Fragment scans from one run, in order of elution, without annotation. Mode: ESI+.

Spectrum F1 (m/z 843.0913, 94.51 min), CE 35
strong (>30%): 824.518 712.432
medium (5-30%): 825.672 702.748 789.159 561.455 565.496 815.671 711.562 766.692 797.391 549.967 796.767 787.724

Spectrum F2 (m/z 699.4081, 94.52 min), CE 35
strong (>30%): 681.610 680.570 569.288
medium (5-30%): 533.488 641.659 667.580 663.476 625.754 383.359 596.154 407.303 670.948 551.413 485.725

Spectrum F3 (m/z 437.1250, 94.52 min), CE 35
strong (>30%): 193.100 165.028 419.304
medium (5-30%): 418.344 134.959 405.196 377.297 137.047 391.225 133.066 395.184 161.080
weak (<5%): 229.180 379.316

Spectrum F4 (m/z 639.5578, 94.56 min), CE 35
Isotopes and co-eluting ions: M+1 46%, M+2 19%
strong (>30%): 621.025 389.481 621.704 406.835 553.503 513.545 611.534 387.248
medium (5-30%): 371.425 375.362 579.550 419.503 369.286 451.315

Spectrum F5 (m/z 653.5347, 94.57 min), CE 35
strong (>30%): 635.777 635.136
medium (5-30%): 521.143 621.564 407.016 403.431 465.293
weak (<5%): 383.094 549.357 593.660 579.422 592.691 452.300 636.684

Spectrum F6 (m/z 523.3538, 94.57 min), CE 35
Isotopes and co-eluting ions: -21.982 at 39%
strong (>30%): 505.473
medium (5-30%): 185.107 504.788
weak (<5%): 465.287 463.428 487.046 477.547 393.182 350.796 449.425

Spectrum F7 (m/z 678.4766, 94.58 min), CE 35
strong (>30%): 661.529
medium (5-30%): 660.748 291.315 659.688 573.380 615.554 535.221 221.177
weak (<5%): 335.239 309.022 381.198 505.093 491.298 619.727

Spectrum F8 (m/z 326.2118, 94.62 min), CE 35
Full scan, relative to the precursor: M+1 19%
strong (>30%): 198.049 284.238 308.282 283.233
medium (5-30%): 298.238 240.178 227.093 226.075 266.231 269.246 268.240 184.066 282.259 182.113

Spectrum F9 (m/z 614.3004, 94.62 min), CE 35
strong (>30%): 595.448 596.388 597.404
medium (5-30%): 567.429 578.713 568.236 570.240 509.319 569.260 351.362 483.481 515.751 585.513 487.514

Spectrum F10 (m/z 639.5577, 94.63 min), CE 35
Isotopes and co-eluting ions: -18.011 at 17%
strong (>30%): 621.598 553.458 389.278 620.896 406.993 611.661
medium (5-30%): 513.536 371.329 369.420 375.411 607.481 387.342 579.727 581.671

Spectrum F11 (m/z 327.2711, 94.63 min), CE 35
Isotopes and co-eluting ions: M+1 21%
strong (>30%): 309.281 310.283
medium (5-30%): 199.099 285.335 227.126 284.278 198.186 249.223 128.963 213.125 143.056 281.174 299.325 228.209

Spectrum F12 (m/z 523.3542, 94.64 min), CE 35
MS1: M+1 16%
strong (>30%): 505.433
medium (5-30%): 185.131 463.279
weak (<5%): 435.310 465.359 337.285 477.550 419.210 487.081 449.417

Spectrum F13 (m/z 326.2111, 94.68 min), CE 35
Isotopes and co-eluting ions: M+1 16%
strong (>30%): 198.039 308.220 284.248 283.253
medium (5-30%): 227.101 298.286 226.094 240.214 266.280 184.121 182.121 268.250 212.119 228.203

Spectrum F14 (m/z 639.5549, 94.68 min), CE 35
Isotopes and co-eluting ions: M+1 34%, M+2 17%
strong (>30%): 553.481 621.685 389.226 621.019 513.432 407.012
medium (5-30%): 611.624 387.344 371.334 355.376 375.389 554.484 287.174 579.526

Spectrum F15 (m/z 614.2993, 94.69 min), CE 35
strong (>30%): 595.499 596.401 567.631 553.320
medium (5-30%): 550.431 545.424 597.402 568.502 577.324 555.587 497.360 243.200 554.590 433.360

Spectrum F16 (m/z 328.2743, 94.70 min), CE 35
strong (>30%): 309.271 310.273 199.178
medium (5-30%): 285.254 284.237 198.080 227.153 241.207 299.308 213.197 228.174 200.093 249.214 129.006

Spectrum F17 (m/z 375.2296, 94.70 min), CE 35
strong (>30%): 343.258
medium (5-30%): 357.323
weak (<5%): 330.339 315.246 325.375

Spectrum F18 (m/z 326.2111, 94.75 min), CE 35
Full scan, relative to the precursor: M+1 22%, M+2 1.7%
strong (>30%): 198.077 284.287 308.240 283.184
medium (5-30%): 227.061 240.155 298.290 266.208 226.069 183.996 228.122 212.091 182.164 268.211

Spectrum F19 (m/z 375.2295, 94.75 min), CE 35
strong (>30%): 343.262
medium (5-30%): 357.409
weak (<5%): 330.332

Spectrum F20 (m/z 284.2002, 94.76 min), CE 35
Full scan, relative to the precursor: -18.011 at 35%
strong (>30%): 266.290 256.286 157.069 186.146 199.075
medium (5-30%): 185.075 184.112 200.071 267.254 156.090 182.201 168.087 129.982 198.081

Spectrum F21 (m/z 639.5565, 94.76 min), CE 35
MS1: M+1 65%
strong (>30%): 553.491 621.726 389.399 406.888 622.613 513.461 554.537 375.444
medium (5-30%): 387.329 390.334 620.968 514.546 369.271 408.020

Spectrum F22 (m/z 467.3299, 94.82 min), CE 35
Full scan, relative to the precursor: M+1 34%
strong (>30%): 369.366 439.528 449.478 383.393 341.290 355.329 368.302 257.264 271.166 448.870 382.338
medium (5-30%): 397.451 285.283 354.288

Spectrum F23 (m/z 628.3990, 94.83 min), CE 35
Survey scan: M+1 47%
strong (>30%): 568.338 508.564 586.384 526.439
medium (5-30%): 610.501 609.514 611.460 539.512 583.402 485.553 397.400 565.222 537.557 593.105

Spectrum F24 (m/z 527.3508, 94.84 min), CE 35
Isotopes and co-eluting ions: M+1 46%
strong (>30%): 467.432 485.382
medium (5-30%): 509.470 508.693 383.414 368.372
weak (<5%): 369.384 481.364 499.541 385.365 439.664 341.425 359.359 257.134

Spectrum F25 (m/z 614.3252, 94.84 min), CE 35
strong (>30%): 595.452 596.524 553.539
medium (5-30%): 567.427 597.349 581.219 568.319 441.312 515.674 425.157 555.497 564.284 569.398 293.154

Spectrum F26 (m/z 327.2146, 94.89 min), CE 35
strong (>30%): 198.079 284.244 309.329 308.302 283.236
medium (5-30%): 199.041 227.151 240.206 226.157 298.244 285.301 266.208 182.077 228.130

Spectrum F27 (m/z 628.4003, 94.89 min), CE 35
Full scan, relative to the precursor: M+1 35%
strong (>30%): 568.454
medium (5-30%): 586.629 609.579 526.491 567.612 610.462 611.302 508.431 586.003 570.578 581.742 383.089 553.307 569.525

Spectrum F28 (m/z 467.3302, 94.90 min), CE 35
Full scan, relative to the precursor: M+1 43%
strong (>30%): 369.328 439.448 449.356 383.359 341.375 355.339 368.385 382.348 257.137 397.435 271.229
medium (5-30%): 243.161 269.152 327.285

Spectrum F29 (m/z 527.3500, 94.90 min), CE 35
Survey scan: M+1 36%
strong (>30%): 467.423 485.458
medium (5-30%): 509.561 484.854 383.427 508.492 499.501
weak (<5%): 369.305 355.378 359.258 401.371 341.312 439.489 429.356

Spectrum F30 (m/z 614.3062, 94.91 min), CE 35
strong (>30%): 595.519 596.555
medium (5-30%): 553.533 597.616 554.611 567.526 568.558 535.468 477.475 571.344 307.224 467.329 496.884 577.283

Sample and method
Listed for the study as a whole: Petroselinum crispum, blank sample
Acquired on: LTQ-FT (Thermo Fisher Scientific)
Sample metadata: organism: Petroselinum crispum; cultivar: Paramount; treatment: cultivation shelf grown, 15N labeled
Project: LC-MS analysis of parsley
